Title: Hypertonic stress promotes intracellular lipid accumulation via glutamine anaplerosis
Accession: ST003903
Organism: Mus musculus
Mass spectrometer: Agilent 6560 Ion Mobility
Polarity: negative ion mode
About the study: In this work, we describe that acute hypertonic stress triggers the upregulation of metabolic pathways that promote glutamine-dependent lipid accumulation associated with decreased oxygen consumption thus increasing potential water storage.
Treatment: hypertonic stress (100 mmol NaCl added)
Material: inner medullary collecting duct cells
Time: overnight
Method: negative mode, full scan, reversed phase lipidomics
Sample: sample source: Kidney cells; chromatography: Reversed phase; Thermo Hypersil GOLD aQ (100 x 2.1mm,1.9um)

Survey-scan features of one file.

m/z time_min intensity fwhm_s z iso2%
212.998 19.54 1.2e4 200 - -
261.000 19.54 1.2e4 65 - -
229.008 19.54 9.6e3 120 - -
487.020 19.56 2.0e4 445 - -
497.022 19.56 1.7e4 448 - -
399.012 19.56 1.7e4 453 - -
329.005 19.56 1.4e4 233 - -
821.049 19.56 1.4e4 449 - -
295.003 19.57 1.3e4 33 - -
597.029 19.59 1.6e4 448 - -
1219.083 19.59 7.8e3 19 - -
781.046 19.61 1.3e4 457 - -
271.017 19.62 9.4e3 20 - -
357.190 19.62 7.8e3 53 - -
579.028 19.64 1.7e4 449 - -
305.007 19.64 1.4e4 48 - -
238.995 19.64 8.0e3 8 - -
311.004 19.66 1.2e4 287 - -
1021.066 19.66 9.8e3 196 - -
1179.078 19.66 7.7e3 123 - -
633.033 19.67 1.5e4 292 - -
337.028 19.67 1.3e4 39 - -
220.985 19.67 1.1e4 132 - -
1167.079 19.67 8.2e3 115 - -
509.022 19.69 1.6e4 448 - -
449.016 19.69 1.6e4 409 - -
429.016 19.69 1.5e4 215 - -
707.040 19.71 1.5e4 448 - -
251.002 19.71 1.1e4 30 - -
615.031 19.72 1.5e4 451 - -
1015.063 19.72 1.1e4 432 - -
265.009 19.72 1.1e4 36 - -
387.015 19.74 1.7e4 31 - -
264.991 19.74 1.4e4 36 - -
666.510 19.74 8.8e3 182 - -
207.000 19.74 8.4e3 7 - -
254.989 19.76 1.5e4 28 - -
1127.076 19.76 9.1e3 374 - -
1177.077 19.76 8.4e3 101 - -
230.988 19.77 1.4e4 46 - -
1153.078 19.77 7.9e3 217 - -
489.271 19.79 7.8e3 30 - -
244.996 19.81 1.5e4 45 - -
240.991 19.81 1.0e4 15 - -
1081.070 19.81 9.3e3 383 - -
1071.070 19.82 1.0e4 384 - -
231.004 19.84 1.3e4 43 - -
1163.077 19.84 8.3e3 83 - -
154.993 19.84 8.1e3 5 - -
405.015 19.86 2.3e4 442 - -
825.049 19.86 1.3e4 455 - -
238.995 19.86 8.2e3 19 - -
218.988 19.87 1.3e4 32 - -
250.994 19.87 1.2e4 16 - -
242.988 19.89 1.5e4 13 - -
343.005 19.89 1.4e4 66 - -
251.010 19.89 1.1e4 16 - -
373.186 19.89 9.2e3 276 - -
127.040 19.89 7.9e3 34 - -
202.995 19.89 7.8e3 12 - -
937.059 19.91 1.2e4 453 - -
313.238 19.92 8.7e3 41 - -
623.033 19.94 1.6e4 452 - -
337.010 19.94 1.3e4 8 - -
214.996 19.94 1.0e4 69 - -
212.996 19.94 8.2e3 10 - -
331.003 19.96 1.8e4 293 - -
321.008 19.96 1.6e4 450 - -
397.013 19.96 1.6e4 199 - -
489.019 19.96 1.5e4 451 - -
305.020 19.96 1.3e4 25 - -
339.007 19.97 2.0e4 445 - -
499.020 19.97 1.6e4 446 - -
994.937 19.97 1.5e4 279 - -
294.998 19.97 1.2e4 11 - -
997.064 19.97 1.1e4 439 - -
267.000 20.01 1.1e4 16 - -
1175.078 20.01 7.9e3 86 - -
242.991 20.02 1.5e4 10 - -
209.003 20.02 1.3e4 481 - -
369.004 20.04 1.9e4 49 - -
429.013 20.04 1.3e4 10 - -
207.005 20.04 9.4e3 26 - -
351.007 20.06 2.3e4 448 - -
215.128 20.06 8.2e3 19 - -
253.009 20.06 7.7e3 9 - -
337.028 20.07 1.2e4 8 - -
989.063 20.07 1.0e4 438 - -
243.124 20.07 8.2e3 19 - -
205.006 20.09 9.2e3 5 - -
1012.060 20.09 8.3e3 42 - -
349.006 20.11 1.5e4 426 - -
304.997 20.11 1.5e4 25 - -
927.059 20.11 1.2e4 475 - -
236.997 20.12 1.8e4 288 - -
336.999 20.12 1.5e4 8 - -
387.202 20.14 8.8e3 33 - -
305.006 20.22 1.4e4 11 - -
207.000 20.22 8.6e3 9 - -
230.997 20.24 1.2e4 9 - -
242.991 20.27 1.6e4 16 - -
261.000 20.27 1.0e4 49 - -
461.019 20.29 1.4e4 296 - -
267.005 20.29 1.1e4 9 - -
251.002 20.29 1.1e4 25 - -
221.003 20.29 8.0e3 21 - -
983.062 20.30 1.1e4 435 - -
813.050 20.32 1.3e4 448 - -
483.043 20.32 1.1e4 7 - -
369.033 20.32 1.1e4 9 - -
297.002 20.34 1.3e4 33 - -
483.011 20.35 1.6e4 7 - -
347.007 20.35 1.3e4 163 - -
337.007 20.37 1.4e4 16 - -
244.986 20.37 1.2e4 4 - -
1013.064 20.37 1.2e4 431 1 -
226.997 20.39 1.9e4 293 - -
359.003 20.39 1.8e4 446 - -
271.005 20.39 1.2e4 36 - -
216.990 20.39 9.4e3 7 - -
238.995 20.39 8.7e3 38 - -
239.011 20.39 7.9e3 7 - -
326.999 20.40 1.3e4 9 - -
377.009 20.42 1.6e4 274 - -
304.997 20.42 1.6e4 10 - -
305.020 20.42 1.2e4 10 - -
851.052 20.44 1.3e4 452 - -
218.988 20.44 1.2e4 60 - -
219.003 20.44 1.1e4 60 - -
421.188 20.45 1.9e4 452 - -
299.001 20.45 1.7e4 151 - -
267.000 20.45 1.2e4 13 - -
186.999 20.47 1.2e4 281 - -
230.997 20.47 1.1e4 8 - -
214.995 20.47 1.1e4 33 - -
229.008 20.47 9.1e3 157 - -
263.002 20.49 1.3e4 84 - -
1043.066 20.49 1.0e4 396 - -
154.993 20.49 8.1e3 17 - -
325.185 20.50 1.7e4 393 - -
407.010 20.50 1.6e4 213 - -
199.000 20.50 9.5e3 87 - -
187.098 20.50 7.7e3 7 - -
204.991 20.54 1.9e4 156 - -
242.988 20.55 1.6e4 9 - -
357.190 20.55 8.5e3 18 - -
323.010 20.57 2.3e4 446 - -
559.027 20.57 1.5e4 449 - -
757.044 20.57 1.5e4 440 - -
239.012 20.57 7.9e3 4 - -
337.028 20.60 1.5e4 27 - -
228.991 20.60 1.2e4 157 - -
315.006 20.62 1.4e4 146 - -
529.025 20.64 1.8e4 448 - -
242.991 20.64 1.6e4 70 - -
521.022 20.64 1.2e4 69 - -
230.988 20.65 1.4e4 50 - -
170.988 20.65 9.0e3 106 - -
1163.077 20.65 7.9e3 140 - -
305.006 20.67 1.4e4 18 - -
244.986 20.69 1.4e4 8 - -
252.991 20.70 1.1e4 164 - -
557.027 20.72 1.4e4 223 - -
495.023 20.74 1.3e4 6 - -
1049.067 20.74 9.6e3 393 - -
451.016 20.75 1.6e4 42 - -
155.071 20.75 1.3e4 374 - -
282.999 20.75 1.3e4 11 - -
305.020 20.77 1.2e4 5 - -
403.009 20.79 1.4e4 12 - -
304.996 20.79 1.3e4 5 - -
243.004 20.79 9.9e3 11 - -
337.007 20.80 1.6e4 9 - -
279.002 20.80 1.2e4 140 - -
319.037 20.80 8.2e3 7 - -
162.983 20.82 1.3e4 292 - -
200.999 20.82 7.9e3 22 - -
154.993 20.82 7.8e3 40 - -
495.020 20.84 1.5e4 122 - -
254.988 20.84 1.5e4 20 - -
127.040 20.84 8.7e3 100 - -
299.150 20.84 8.5e3 71 - -
387.015 20.85 1.7e4 141 - -
313.238 20.85 8.2e3 75 - -
266.999 20.87 1.2e4 32 - -
251.002 20.87 1.2e4 40 - -
973.061 20.87 1.1e4 438 - -
220.985 20.87 1.1e4 154 - -
431.228 20.87 8.0e3 79 - -
307.003 20.90 1.9e4 445 - -
475.019 20.90 1.5e4 449 - -
264.991 20.90 1.4e4 62 - -
267.006 20.92 1.2e4 16 - -
266.988 20.92 1.2e4 16 - -
347.007 20.94 1.3e4 132 - -
270.999 20.94 1.1e4 18 - -
309.000 20.97 2.3e4 402 - -
409.010 20.97 1.4e4 400 - -
963.062 20.97 1.1e4 442 - -
337.027 20.98 1.3e4 21 - -
